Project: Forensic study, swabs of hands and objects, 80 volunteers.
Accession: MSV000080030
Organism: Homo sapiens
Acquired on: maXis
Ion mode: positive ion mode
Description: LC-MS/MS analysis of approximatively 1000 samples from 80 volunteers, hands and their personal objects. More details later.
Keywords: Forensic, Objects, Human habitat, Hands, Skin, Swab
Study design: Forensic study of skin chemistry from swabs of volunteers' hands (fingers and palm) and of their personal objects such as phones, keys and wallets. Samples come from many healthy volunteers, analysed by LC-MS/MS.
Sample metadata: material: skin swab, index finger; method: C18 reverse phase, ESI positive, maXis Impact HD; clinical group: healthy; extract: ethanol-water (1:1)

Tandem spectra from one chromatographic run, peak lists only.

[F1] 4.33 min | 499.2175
           m/z  Rel. Int. (%)
-----------------------------
      102.0667             24
      124.0793             31
      133.0848             51
      146.0894             30
      177.1134             44
      193.1256             24
      233.7803             19
      294.0829             21
      497.2452             19
      499.2152            100

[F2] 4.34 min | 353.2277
           m/z  Rel. Int. (%)
-----------------------------
       97.1037             96
      199.1444             91
      203.1138             91
      209.1126             79
      219.7838             97
      234.1847             90
      251.9654             88
      287.2101             90
      303.0962             88
      351.2417            100

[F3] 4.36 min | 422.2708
           m/z  Rel. Int. (%)
-----------------------------
      103.0814             55
      125.0998            100
      129.0368             66
      161.1351             57
      218.1366             58
      219.0923             54
      227.1260             88
      237.0990             56
      386.1191             67
      387.2376             84

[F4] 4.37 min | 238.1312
           m/z  Rel. Int. (%)
-----------------------------
      112.9916             23
      127.1108             44
      130.9772             15
      131.0028             24
      184.0803             32
      196.0933             16
      202.1484             18
      224.0337             18
      226.1213             16
      238.1302            100

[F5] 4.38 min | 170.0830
           m/z  Rel. Int. (%)
-----------------------------
       98.9777             18
      109.1007             15
      127.1098             39
      131.0007            100
      149.0115             69
      150.0142             15
      151.0703             15
      156.0735             16
      167.0218             51
      168.0786             15

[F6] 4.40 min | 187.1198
           m/z  Rel. Int. (%)
-----------------------------
      101.0631              9
      125.0955              8
      127.0910              8
      132.9639             11
      139.1381              8
      147.0849             11
      163.1163             16
      165.0626             11
      181.1260             11
      187.1201            100

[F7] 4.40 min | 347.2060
           m/z  Rel. Int. (%)
-----------------------------
      116.0794             60
      120.0863             56
      155.1046             51
      159.0977             57
      169.1147             60
      185.1109            100
      258.2011             59
      273.1005             54
      293.2101             75
      295.1854             53

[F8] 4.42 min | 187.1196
           m/z  Rel. Int. (%)
-----------------------------
      121.0597              9
      125.0976             11
      141.0934             12
      163.1171              8
      163.9686              7
      164.1188              7
      169.1223             20
      170.0206              7
      174.0725              9
      187.1208            100

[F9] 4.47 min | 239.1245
           m/z  Rel. Int. (%)
-----------------------------
      106.0328             62
      109.0964             64
      111.0841             80
      113.0538             52
      113.9645             52
      118.0927             69
      123.1179            100
      169.0139             53
      197.0853             56
      231.1346             75

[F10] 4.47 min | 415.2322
           m/z  Rel. Int. (%)
-----------------------------
       95.0889             34
      126.0466             29
      149.0975             32
      151.0433             27
      174.0752             33
      189.1254             28
      193.1341             36
      317.2219             27
      407.7215             31
      415.2287            100

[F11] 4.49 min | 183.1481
           m/z  Rel. Int. (%)
-----------------------------
      107.0833             22
      137.1311             23
      138.1315             25
      141.9675             26
      147.1619             22
      156.1373            100
      157.1371             40
      165.1323             26
      170.0569             22
      183.1460             76

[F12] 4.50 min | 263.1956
           m/z  Rel. Int. (%)
-----------------------------
      179.0328             52
      203.1366             46
      205.1332             54
      220.1524             51
      227.1863             48
      236.0930             49
      243.1116             45
      245.0744             47
      245.1032             66
      263.1952            100

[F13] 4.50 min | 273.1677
           m/z  Rel. Int. (%)
-----------------------------
      102.0727             62
      107.0895             60
      110.0368             60
      125.9975             53
      135.0971             65
      196.1375             53
      199.1371             53
      228.9395             56
      245.1445            100
      273.1666             60

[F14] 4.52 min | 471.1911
           m/z  Rel. Int. (%)
-----------------------------
       89.0572             34
      121.0642             38
      133.0884             62
      177.1164             31
      211.0866             26
      245.0729             28
      301.0970             46
      468.2861             32
      469.2693             34
      471.1896            100

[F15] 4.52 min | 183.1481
           m/z  Rel. Int. (%)
-----------------------------
       97.0607             39
       97.9705             38
      113.9581             46
      114.9619             31
      125.9864             25
      142.9745             29
      147.0728             25
      156.1340             49
      157.1380             36
      183.1467            100

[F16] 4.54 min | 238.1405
           m/z  Rel. Int. (%)
-----------------------------
      113.0643             15
      135.0787             14
      159.1152             14
      167.0658             16
      172.0902             18
      173.1087             15
      178.1208             63
      178.1501             16
      223.1802             14
      238.1422            100

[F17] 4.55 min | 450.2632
           m/z  Rel. Int. (%)
-----------------------------
       89.0622             47
      124.0791             53
      133.0828            100
      174.0804             33
      177.1091             42
      188.1034             30
      212.1334             31
      218.1015             31
      266.1317             29
      447.2375             31

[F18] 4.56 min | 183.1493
           m/z  Rel. Int. (%)
-----------------------------
      113.9669             42
      122.0306             45
      141.9605             49
      143.9908             48
      156.1376             54
      158.8696             42
      159.9706             61
      160.9712             42
      167.0323             42
      183.1455            100

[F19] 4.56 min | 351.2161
           m/z  Rel. Int. (%)
-----------------------------
      114.0960             93
      145.1050             90
      247.0640            100
      270.1158             90
      309.0293             93
      317.1191             89
      347.1779             93
      349.1661             89
      349.1995             87
      349.2293             87

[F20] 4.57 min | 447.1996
           m/z  Rel. Int. (%)
-----------------------------
      120.0862             46
      124.0863             49
      133.0621            100
      153.0876             40
      184.0980             42
      220.1200             49
      257.1225             40
      427.2380             56
      429.2058             66
      445.2878             41

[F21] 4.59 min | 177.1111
           m/z  Rel. Int. (%)
-----------------------------
       97.9873             57
       99.0607             22
      115.9787            100
      118.0841             60
      162.0753             58

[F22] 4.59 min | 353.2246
           m/z  Rel. Int. (%)
-----------------------------
      121.0401            100
      123.0385             75
      123.1135             75
      195.0950             85
      196.1014             81
      227.1326             85
      228.1884             91
      295.1752             89
      317.2078             95
      319.1941             76

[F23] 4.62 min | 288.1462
           m/z  Rel. Int. (%)
-----------------------------
       82.0761             91
       86.0583            100
      151.1063             97
      181.1246             93
      183.0640             93
      195.1091             91
      220.0319             93
      226.1004             89
      269.2070             87
      277.1532             84

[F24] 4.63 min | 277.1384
           m/z  Rel. Int. (%)
-----------------------------
      130.0482             12
      133.0945             14
      174.1328             12
      201.1723             13
      205.0792             12
      234.1331             13
      236.1694             12
      253.0047             14
      267.1541             12
      277.1361            100

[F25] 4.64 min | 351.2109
           m/z  Rel. Int. (%)
-----------------------------
      109.1067             35
      144.0986             30
      147.1161             27
      185.1351             26
      269.1430             34
      280.0959             27
      281.1516             26
      289.1371             48
      311.1261             30
      351.2114            100

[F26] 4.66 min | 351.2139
           m/z  Rel. Int. (%)
-----------------------------
       81.0705             61
      151.0979             74
      153.0924             67
      183.1120             60
      236.1112             63
      275.1143             73
      280.1822             66
      329.3917             63
      332.2299             64
      349.1966            100

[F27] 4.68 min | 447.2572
           m/z  Rel. Int. (%)
-----------------------------
      129.0505             39
      133.0611             92
      134.0687             54
      158.0939             38
      201.0427             38
      241.1422             50
      245.1387             50
      259.1545            100
      298.2089             40
      429.2453             73

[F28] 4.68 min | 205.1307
           m/z  Rel. Int. (%)
-----------------------------
       97.0999             91
      103.0794             57
      139.9976             54
      172.0668            100
      173.0277             87
      173.0826             81
      185.0920             79
      193.0678             65
      197.8535             60
      203.0999             71

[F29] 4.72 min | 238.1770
           m/z  Rel. Int. (%)
-----------------------------
       91.0504             13
      109.0964             13
      155.0443             16
      163.0685             13
      166.1933             15
      178.1197             31
      203.0772             14
      216.1039             13
      219.1243             13
      238.1759            100

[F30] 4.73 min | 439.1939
           m/z  Rel. Int. (%)
-----------------------------
       99.0824             12
      135.1157             12
      202.1095             11
      207.1426             11
      235.7847             11
      257.0651             11
      263.1372             11
      279.1187             15
      396.0453             11
      439.1963            100

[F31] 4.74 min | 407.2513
           m/z  Rel. Int. (%)
-----------------------------
      107.0813             21
      123.0826             28
      187.1332             22
      195.0993             21
      247.1734             21
      250.1514             23
      295.2536             22
      390.3062             21
      405.2511             27
      407.2506            100

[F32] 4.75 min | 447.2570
           m/z  Rel. Int. (%)
-----------------------------
      171.0996             39
      227.1272             50
      240.2283             46
      241.1381             46
      245.1284             50
      291.1486             34
      393.0917             36
      412.1810             35
      429.2492            100
      445.2697             43

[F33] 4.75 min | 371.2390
           m/z  Rel. Int. (%)
-----------------------------
      137.0916             24
      191.1171             27
      221.0264             23
      230.1503             23
      313.7827             27
      317.1404             24
      323.1907             25
      340.1614             24
      355.2097             25
      371.2413            100

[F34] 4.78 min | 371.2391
           m/z  Rel. Int. (%)
-----------------------------
      109.0986             44
      125.0968             42
      202.1551             45
      240.2346             75
      312.1515             53
      329.1870             44
      331.1954             43
      342.1595             56
      351.6862             51
      371.2369            100

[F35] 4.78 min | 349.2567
           m/z  Rel. Int. (%)
-----------------------------
      168.0696             46
      186.1892             37
      242.2390             58
      243.2415             49
      244.2407            100
      254.2527             42
      299.0510             54
      299.1026             46
      341.7589             45
      347.3075             69

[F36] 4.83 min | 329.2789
           m/z  Rel. Int. (%)
-----------------------------
      111.1218             29
      167.0941             27
      183.0773             28
      191.1227             29
      237.0594             33
      240.2194             29
      266.2519             39
      281.8255             34
      294.2812             28
      329.2749            100

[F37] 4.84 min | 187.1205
           m/z  Rel. Int. (%)
-----------------------------
      110.0370             43
      115.0580             41
      127.1091             36
      143.9963             42
      149.0080             40
      152.0223             42
      159.9717             35
      160.0673             43
      171.0307             36
      187.1211            100

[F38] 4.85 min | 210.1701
           m/z  Rel. Int. (%)
-----------------------------
       95.0910             63
       99.0470             55
      100.0977            100
      101.1052             56
      105.0333             65
      111.0800             57
      138.1201             57
      139.0679             57
      149.0686             55
      193.1243             60

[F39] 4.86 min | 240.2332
           m/z  Rel. Int. (%)
-----------------------------
       81.0672             36
      141.0892             30
      162.0429             31
      166.0555             36
      179.1426             34
      184.1768             41
      200.0018             32
      200.1705             35
      208.1114             43
      240.2319            100

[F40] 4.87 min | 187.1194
           m/z  Rel. Int. (%)
-----------------------------
       95.0873             27
      115.9983             30
      128.1131             26
      151.0731             29
      153.0488             29
      162.0454             32
      164.9456             36
      181.1249             23
      181.9793             22
      187.1198            100

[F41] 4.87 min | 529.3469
           m/z  Rel. Int. (%)
-----------------------------
      124.0807             20
      125.1047             21
      156.8097             22
      177.1136             31
      245.0909             20
      385.2265             22
      437.1937             24
      438.2127             22
      527.3069             24
      529.3412            100

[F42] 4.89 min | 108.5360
           m/z  Rel. Int. (%)
-----------------------------
       98.5144            100
      107.0176             49

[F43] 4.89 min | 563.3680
           m/z  Rel. Int. (%)
-----------------------------
      102.0708             23
      133.0882             46
      146.0921             34
      227.1312             31
      269.1693             28
      320.6763             21
      542.3036             22
      543.3048             22
      545.3561             26
      563.3676            100

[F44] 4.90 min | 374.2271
           m/z  Rel. Int. (%)
-----------------------------
      160.9940             60
      162.0070             38
      181.1244             51
      219.1656             44
      234.1850             45
      298.1437             36
      333.1368             52
      334.1826             46
      351.1513            100
      353.1410             39

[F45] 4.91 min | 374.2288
           m/z  Rel. Int. (%)
-----------------------------
       99.0506             16
      114.1043             18
      132.0596             19
      160.9869             21
      219.2062             16
      296.1383             16
      314.1624             19
      319.2353             16
      355.1434             21
      374.2271            100

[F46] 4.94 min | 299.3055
           m/z  Rel. Int. (%)
-----------------------------
       92.0547             24
      119.0885             23
      174.9734             23
      220.0819             24
      239.0851             28
      240.2305             98
      241.2319             33
      257.2502             29
      277.0736             23
      299.3082            100

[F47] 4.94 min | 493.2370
           m/z  Rel. Int. (%)
-----------------------------
      144.1035             40
      183.0962             57
      190.0881             50
      265.1574             37
      283.0818             36
      287.1735             41
      289.1476             38
      327.1592             39
      348.1679             35
      493.2408            100

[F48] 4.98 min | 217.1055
           m/z  Rel. Int. (%)
-----------------------------
      105.0384             61
      106.0534             78
      119.8861            100
      137.0638             66
      151.0850             88
      155.0668             66
      173.0841             60
      189.1083             64
      196.0933             78
      201.1078             71

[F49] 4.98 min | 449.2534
           m/z  Rel. Int. (%)
-----------------------------
      177.1047             63
      211.1158             61
      256.1357             64
      272.1523             72
      292.1539             76
      327.1738             69
      366.8929             84
      376.1076             65
      431.2500            100
      447.2544             68

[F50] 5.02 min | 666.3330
           m/z  Rel. Int. (%)
-----------------------------
      133.0855             90
      168.1002             61
      173.0790             73
      212.1391             59
      315.1339            100
      333.1371             65
      337.0886             56
      351.1534             84
      649.3115             99
      664.3585             94

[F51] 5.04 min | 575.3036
           m/z  Rel. Int. (%)
-----------------------------
       97.0992             49
      213.1073             70
      227.1226             87
      365.1783             68
      383.2064             46
      387.1992             59
      401.2178             48
      415.2265             38
      557.2902            100
      573.3294             36

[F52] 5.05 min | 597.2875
           m/z  Rel. Int. (%)
-----------------------------
      141.1265             22
      165.0625             21
      180.1678             21
      279.8298             25
      359.2034             21
      384.0244             24
      409.1909             39
      563.0825             23
      595.3350             26
      597.2914            100

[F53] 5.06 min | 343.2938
           m/z  Rel. Int. (%)
-----------------------------
      163.0732             35
      182.0111             19
      183.1742             30
      218.2250             20
      226.2186             19
      240.2318            100
      240.2667             24
      241.2334             23
      242.2348             19
      309.1939             18

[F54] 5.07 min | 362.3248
           m/z  Rel. Int. (%)
-----------------------------
      175.1523             26
      222.1600             25
      226.2299             26
      227.0548             23
      261.0391             22
      326.7817             26
      327.2635             25
      332.1508             23
      343.2355             26
      362.3201            100

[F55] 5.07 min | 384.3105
           m/z  Rel. Int. (%)
-----------------------------
      132.0715             24
      140.1436             20
      141.1479             22
      159.1329             22
      171.1424             23
      175.1181             20
      181.1084             20
      194.1051             28
      234.1060             25
      384.3104            100

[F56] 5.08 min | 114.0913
           m/z  Rel. Int. (%)
-----------------------------
       96.0996             10
      114.0907            100

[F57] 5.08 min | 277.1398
           m/z  Rel. Int. (%)
-----------------------------
      105.0750             21
      108.9283             23
      133.0610             27
      149.0709             24
      168.0798             22
      235.0864             21
      253.0851             32
      265.0822             21
      267.2454             27
      277.1425            100

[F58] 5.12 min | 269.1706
           m/z  Rel. Int. (%)
-----------------------------
      109.1047             16
      123.0760             14
      159.0151             16
      169.0786             16
      182.1076             14
      189.1956             15
      195.0895             15
      196.1210             13
      249.1056             14
      269.1712            100

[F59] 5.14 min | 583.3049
           m/z  Rel. Int. (%)
-----------------------------
       97.1058             16
      171.1241             23
      178.0634             18
      195.1366             15
      227.1246             17
      237.1358             15
      267.1639             22
      562.2950             17
      581.3168             36
      583.3073            100

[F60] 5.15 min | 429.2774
           m/z  Rel. Int. (%)
-----------------------------
      110.0659              9
      119.0820             16
      183.1129             11
      189.0449             10
      196.7670             10
      297.1158             10
      329.2004              9
      395.2818             13
      413.2418             12
      429.2761            100
